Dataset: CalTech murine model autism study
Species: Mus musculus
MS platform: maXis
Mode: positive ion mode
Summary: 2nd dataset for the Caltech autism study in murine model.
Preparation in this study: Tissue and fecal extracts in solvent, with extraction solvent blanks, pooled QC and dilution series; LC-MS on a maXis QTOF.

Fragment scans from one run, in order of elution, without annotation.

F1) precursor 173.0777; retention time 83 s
#MZ	Height %
173.0777	100
162.0097	8
155.9745	6
150.0159	6
144.9644	5
144.0088	7
143.9970	6
136.8712	8
125.9842	15
115.0333	5
109.1033	5
90.9453	6
84.9593	13
82.9444	5

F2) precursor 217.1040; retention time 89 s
#MZ	Height %
217.1072	100
201.0318	8
161.0953	7
146.9609	5
145.0729	5
138.9924	8
129.9742	8
123.0787	5
112.0764	6
102.9689	6

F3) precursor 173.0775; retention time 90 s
#MZ	Height %
173.0771	100
165.0039	7
162.0091	11
157.0819	6
155.0999	6
150.0182	9
144.9937	5
143.9933	14
131.8963	5
128.9884	10
125.9842	5
121.0099	8
87.0010	6
84.9594	24

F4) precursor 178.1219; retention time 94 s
#MZ	Height %
178.1203	100
176.0178	12
168.9654	8
167.0190	9
156.9760	9
151.0690	10
149.0128	9
148.9965	8
133.0063	7
132.9942	7
131.0034	25
130.9545	12
119.0488	39
100.9989	9

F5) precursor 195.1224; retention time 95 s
#MZ	Height %
195.1204	100
177.1051	10
173.9785	25
158.0924	9
148.1900	16
142.9780	13
135.0452	73
135.0162	11
130.9632	23
117.0559	8
93.0534	10
81.0690	5

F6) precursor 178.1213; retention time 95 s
#MZ	Height %
178.1199	100
174.9674	11
167.0209	11
159.0093	7
158.9220	6
155.9717	5
131.0046	11
119.0482	38
114.9726	15
101.0045	5
91.0556	8
76.0359	8

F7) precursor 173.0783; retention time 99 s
#MZ	Height %
173.0779	100
167.9503	5
167.0109	7
150.0111	12
148.0171	8
134.0321	9
130.0631	4
126.9638	4
99.9751	6
84.9308	3

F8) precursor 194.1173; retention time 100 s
#MZ	Height %
194.1185	100
192.0147	4
187.9750	3
186.0368	3
172.9395	4
170.9672	4
169.9763	8
164.9852	7
151.9464	4
151.1005	3
135.0421	13
120.0458	11
89.0542	4
84.9578	4

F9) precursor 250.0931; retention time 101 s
#MZ	Height %
250.0945	100
232.0761	4
201.0567	4
201.0035	4
178.0737	4
174.9855	3
161.0810	3
160.0721	24
158.0503	6
152.9594	4
137.0531	13
136.0612	59
119.0343	5
115.0429	4

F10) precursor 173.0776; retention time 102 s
#MZ	Height %
173.0773	100
168.0250	4
166.9858	3
150.0153	10
137.0977	6
132.0005	5
128.9907	5
121.0030	3
113.9623	5
113.9374	3
112.9798	3
102.9697	3
95.0847	4
84.0820	3

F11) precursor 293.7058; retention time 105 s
#MZ	Height %
293.7057	100
292.0342	8
286.1782	8
264.9209	10
258.1951	17
185.1269	20
183.1521	8
165.0617	8
164.1181	9
164.0918	7
157.1283	16
157.0805	8
148.1169	8
129.1048	8

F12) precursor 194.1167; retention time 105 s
#MZ	Height %
194.1149	100
185.1608	8
183.0002	14
175.1213	13
167.0553	16
166.1080	11
166.0557	15
165.1036	12
164.9855	26
135.0445	9
132.9969	8
123.9992	8
120.0430	16
89.0574	10

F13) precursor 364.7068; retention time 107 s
#MZ	Height %
364.7060	100
329.1638	5
308.6624	20
308.1626	32
232.1462	10
232.0952	5
211.1439	12
190.0855	6
183.1484	6
175.1207	8
171.1105	9
167.1557	5
158.0918	6
86.0947	14

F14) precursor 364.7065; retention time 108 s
#MZ	Height %
364.7085	100
349.1348	25
346.1768	10
309.1595	19
308.1604	39
252.1383	13
232.1403	17
205.0963	26
188.0699	15
183.1507	11
181.0929	10
171.1202	12
146.0624	12
145.0963	15

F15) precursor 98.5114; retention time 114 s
#MZ	Height %
96.0051	53
95.0065	23
90.9470	29
87.0047	100
86.9865	26
79.0187	40
78.9983	31

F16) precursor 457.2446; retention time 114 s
#MZ	Height %
457.2439	100
418.1886	6
365.2011	11
308.6644	8
308.1625	8
298.1725	21
232.1414	17
215.1135	11
185.0906	21
183.1485	6
181.0991	7
171.1089	10
157.0977	34
86.0957	18

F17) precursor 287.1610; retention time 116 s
#MZ	Height %
255.1642	14
254.1601	21
223.1036	9
212.1443	10
205.1183	6
195.1156	14
194.1373	6
167.0932	8
166.0876	46
162.1102	20
157.1063	7
127.0833	10
121.0847	7
120.0799	100

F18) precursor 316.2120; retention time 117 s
#MZ	Height %
316.2140	100
271.0898	6
264.0689	6
227.1375	6
216.1226	8
185.0892	5
183.9909	6
152.0586	5
149.0606	7
146.0537	7
129.1024	5
128.1051	11
123.1137	8
102.0892	18

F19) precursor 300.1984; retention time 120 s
#MZ	Height %
300.2013	100
250.1537	35
245.1502	13
217.1211	7
216.1222	17
202.1076	17
193.1393	36
186.1289	10
185.1266	26
157.1302	15
130.0636	19
123.1221	7
116.0425	8
85.0663	11

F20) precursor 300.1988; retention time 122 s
#MZ	Height %
300.1994	100
276.9366	5
257.9776	5
249.1473	5
245.1491	9
216.1217	5
202.1082	15
194.1390	5
193.1368	43
159.0687	6
145.0452	7
143.0930	4
123.1148	21
102.0922	20

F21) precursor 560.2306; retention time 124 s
#MZ	Height %
560.2310	100
509.7166	4
506.8911	3
495.1930	5
402.1613	3
279.0728	3
234.0518	5
217.0791	8
203.1054	6
189.0854	5
171.0746	5
144.0651	3
129.0974	6
84.0425	4

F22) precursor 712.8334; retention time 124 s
#MZ	Height %
712.8326	100
710.3621	12
664.5474	11
577.8676	13
534.5444	8
514.4974	9
474.2241	8
470.4196	13
438.1912	10
244.1262	19
217.0796	8
175.1040	10
129.1007	16
76.0414	9

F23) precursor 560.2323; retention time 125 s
#MZ	Height %
560.2308	100
558.7084	6
557.4540	7
549.0439	6
548.2296	6
528.5070	7
500.7123	7
487.1894	7
451.1255	6
383.0881	6
369.0256	7
313.0980	6
217.0787	9
129.0635	6

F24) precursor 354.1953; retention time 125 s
#MZ	Height %
348.8629	24
348.1932	20
322.1752	34
321.6884	21
273.8529	22
254.1558	26
217.1413	25
210.1228	46
193.1389	20
175.1185	50
163.0946	20
157.1092	23
120.0809	100
112.0853	18

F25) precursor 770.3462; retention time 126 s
#MZ	Height %
770.3386	100
767.2084	26
669.1986	21
645.2820	20
620.5013	24
466.2169	22
452.0919	21
363.9334	22
328.1182	22
226.1178	32
217.0975	36
189.0860	50
144.0633	20
120.0860	36

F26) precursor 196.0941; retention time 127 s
#MZ	Height %
196.0911	100
184.0405	17
177.1097	13
154.9514	10
151.0972	14
150.1026	12
149.1095	9
146.0647	17
139.0368	10
136.0485	21
124.0969	12
107.0670	10
100.0620	10

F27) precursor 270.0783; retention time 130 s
#MZ	Height %
270.0797	100
259.0462	6
222.8831	7
203.1491	8
192.0917	9
190.9916	6
190.1208	39
190.0622	7
184.9840	11
174.0920	11
160.0834	8
149.0123	10
136.0639	7
99.0540	6

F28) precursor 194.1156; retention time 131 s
#MZ	Height %
194.1167	100
177.1159	8
176.0615	9
176.0289	9
158.0221	10
152.9793	16
135.0439	46
134.0887	11
133.0908	49
128.9904	11
124.9992	11
107.0664	11
89.0590	19
76.0407	9

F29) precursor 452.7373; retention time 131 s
#MZ	Height %
452.7394	73
408.2331	16
370.1924	17
361.1917	18
350.1655	12
347.1897	10
321.6683	12
264.1554	20
263.1414	100
254.1633	19
248.0800	10
209.1368	15
195.1073	18
120.0813	17

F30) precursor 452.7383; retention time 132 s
#MZ	Height %
452.7380	100
443.7238	17
370.2006	13
361.6963	12
350.1743	9
274.1578	10
264.1386	28
263.1382	78
254.1600	15
237.1389	9
209.1370	10
155.0795	13
120.0807	9
112.0874	9

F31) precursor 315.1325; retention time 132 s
#MZ	Height %
315.1328	100
271.1455	16
269.1452	15
267.1043	13
177.0195	12
175.0896	16
171.0663	13
170.0784	31
159.0895	12
158.0602	42
149.0598	24
132.0840	22
131.0727	13
130.0466	12

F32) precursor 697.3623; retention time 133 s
#MZ	Height %
697.3606	100
695.6951	7
688.9124	3
535.1620	3
486.1651	3
470.2303	3
396.2215	3
337.1145	3
328.0260	3
271.9402	3
227.1771	3
178.1157	3
125.0606	3
119.0564	4

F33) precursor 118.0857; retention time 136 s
#MZ	Height %
118.0841	100
107.0241	4
91.0531	6

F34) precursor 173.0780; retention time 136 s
#MZ	Height %
173.0782	100
161.0452	8
161.0226	3
155.9702	3
154.9700	5
150.0139	16
149.9581	3
149.9417	4
146.0609	4
132.0469	5
132.0030	14
131.9473	3
131.9324	4
92.9008	5

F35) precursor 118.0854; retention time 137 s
#MZ	Height %
118.0859	100
109.0418	6

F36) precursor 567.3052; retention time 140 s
#MZ	Height %
567.3021	100
565.7114	7
565.2919	8
564.8232	21
564.7719	9
564.2904	39
556.7972	10
556.3043	10
404.2318	9
327.2063	9
288.1565	7
177.1145	13
133.0849	9
89.0594	24

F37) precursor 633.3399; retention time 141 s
#MZ	Height %
633.3400	100
631.3488	8
630.8365	20
630.3297	25
623.3428	3
622.8480	7
622.3456	8
393.2103	2
239.1492	2
207.0572	2
177.1130	3
133.0838	9
117.0926	2
89.0580	4

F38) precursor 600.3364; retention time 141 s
#MZ	Height %
600.3293	100
597.8049	20
597.3085	23
589.8470	33
589.3370	24
570.3177	13
481.2548	29
473.0496	13
437.2295	18
423.0150	12
261.1394	13
177.1073	20
133.0878	30
89.0582	14

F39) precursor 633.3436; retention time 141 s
#MZ	Height %
633.3398	100
631.3596	12
630.8431	19
630.3312	26
622.8541	11
622.3474	18
327.2047	3
272.1593	2
265.1577	2
239.1455	3
177.1119	4
133.0845	13
131.0695	2
89.0591	11

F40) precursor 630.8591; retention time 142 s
#MZ	Height %
622.8461	21
622.3458	100
619.8749	15
437.2296	17
420.2334	13
331.1790	14
287.1482	11
283.1713	11
261.1316	11
233.0670	10
195.1255	11
177.1125	23
133.0840	55
89.0600	54

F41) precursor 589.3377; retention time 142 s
#MZ	Height %
587.8060	42
587.3228	52
586.7627	41
586.3030	67
578.8227	85
578.3289	45
507.2852	47
283.1757	100
243.1270	80
239.1535	46
213.0932	42
134.0888	42
133.0828	73
89.0605	96

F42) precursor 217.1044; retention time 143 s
#MZ	Height %
217.1051	100
199.0811	2
177.0075	2
176.9700	2
175.8822	1
174.9180	2
162.9894	3
157.9140	2
155.9754	3
147.9935	4
135.0471	4
86.0944	3

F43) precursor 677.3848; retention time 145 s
#MZ	Height %
675.8759	16
675.3939	45
674.8776	100
674.3572	87
666.8715	29
666.3705	26
463.2580	16
415.2509	16
353.2426	25
338.1823	15
177.1124	30
175.0989	16
133.0863	72
89.0602	77

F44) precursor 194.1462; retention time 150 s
#MZ	Height %
194.1440	61
173.1438	26
171.1435	100
162.1394	20
146.0812	28
142.0828	41
138.1236	23
133.0800	24
121.0224	18
115.0826	29
106.9907	20
106.0671	22
100.9884	17
84.0790	53

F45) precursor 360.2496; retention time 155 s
#MZ	Height %
360.2487	100
344.2246	18
343.2235	57
317.2458	5
297.2158	7
231.0979	22
213.0861	9
202.1833	6
185.0921	11
171.0761	29
128.0725	4
114.0577	4
113.0729	5
90.0543	3

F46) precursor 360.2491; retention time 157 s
#MZ	Height %
360.2473	100
344.2218	8
343.2189	43
297.2169	8
231.0979	39
213.0869	16
188.0953	5
186.0934	4
185.0938	16
171.0771	39
128.0701	12
127.0870	6
125.0720	9
113.0694	7

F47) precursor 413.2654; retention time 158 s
#MZ	Height %
413.2651	70
411.2860	3
387.1829	4
255.2134	12
254.2106	100
241.1190	10
241.0878	3
144.0635	7
143.0881	4
142.0856	30

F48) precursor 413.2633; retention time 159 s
#MZ	Height %
413.2648	100
411.2136	3
338.1884	2
337.3050	2
264.2898	2
255.2127	11
254.2110	75
242.1168	2
241.1136	4
197.1150	2
144.0654	5
142.0869	27
82.0627	2

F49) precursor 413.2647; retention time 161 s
#MZ	Height %
413.2649	100
411.2061	3
354.1438	3
317.9666	3
310.1555	6
260.1766	3
255.2140	14
254.2126	99
241.1165	3
211.9897	3
144.0876	4
144.0626	7
143.0898	4
142.0862	47

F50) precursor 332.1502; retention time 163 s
#MZ	Height %
332.1498	100
330.2206	1
221.0305	1
220.0764	2
220.0261	16
203.0169	1
202.0701	2
202.0236	2
184.0625	3
162.0060	2
161.0048	1
160.0580	1
160.0036	42
142.0499	4

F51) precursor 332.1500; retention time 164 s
#MZ	Height %
332.1500	100
330.2288	4
261.1443	2
238.0237	3
230.9809	2
222.0186	3
221.0242	2
220.0244	20
202.0130	5
184.0597	4
178.0143	4
160.0045	43
159.0782	4
142.0495	4

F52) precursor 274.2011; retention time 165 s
#MZ	Height %
274.1980	100
256.0939	2
255.1192	2
203.0916	3
199.0473	3
193.9886	2
181.0498	5
163.0836	4
162.0752	44
162.0376	3
145.0814	2
116.0696	24
102.0537	30
98.0572	6

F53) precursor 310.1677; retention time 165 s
#MZ	Height %
310.1675	85
307.0003	3
293.1121	2
276.0381	4
274.0989	2
255.0898	2
254.2122	2
237.0329	3
198.0440	68
151.8349	3
139.0268	3
138.0216	100
120.0106	5
113.1306	2

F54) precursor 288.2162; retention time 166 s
#MZ	Height %
288.2190	100
254.9333	7
247.0819	7
242.2133	12
227.2025	12
223.1142	15
198.9453	9
177.0957	13
176.0902	61
171.0171	18
147.0645	8
137.0080	7
130.0859	29
116.0684	22

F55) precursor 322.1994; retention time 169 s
#MZ	Height %
322.2004	100
315.1523	4
294.1868	5
293.0857	5
269.9558	5
248.0335	7
247.0980	10
244.9343	6
228.9836	6
224.1568	7
210.0771	5
204.0347	7
193.9743	4
148.0767	6

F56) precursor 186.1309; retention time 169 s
#MZ	Height %
186.1330	31
181.1215	26
167.0218	12
164.1119	15
163.1134	100
163.0064	23
158.8874	12
156.0048	12
149.0142	14
145.1021	33
142.0667	12
117.0712	12
93.0398	17
89.0432	12

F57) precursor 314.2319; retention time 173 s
#MZ	Height %
314.2338	100
268.2314	19
254.0670	8
240.0211	6
219.0145	5
206.1140	7
202.1052	16
184.0456	7
158.0823	8
156.1011	29
149.0610	7
146.0419	7
142.0869	44
111.0811	7

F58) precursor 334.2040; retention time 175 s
#MZ	Height %
334.2039	100
289.2089	3
288.1997	10
240.1955	4
223.0799	2
222.0787	28
177.0737	3
176.0756	39
162.0579	23
158.0625	3
133.0317	16
128.0709	14
116.0559	2
88.0393	9

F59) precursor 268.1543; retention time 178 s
#MZ	Height %
268.1537	63
255.0703	7
229.9888	9
205.0060	7
194.9886	7
190.0341	7
179.0908	15
171.0302	7
152.1132	9
151.1102	100
144.0522	7
140.1079	9
122.0746	15
119.0810	6

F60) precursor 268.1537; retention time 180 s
#MZ	Height %
268.1512	61
257.1243	11
212.9496	10
209.0299	10
195.0946	9
179.0978	14
177.0181	8
172.9956	11
165.1367	11
161.1213	10
151.1124	100
137.0222	9
132.9895	13
130.9961	9
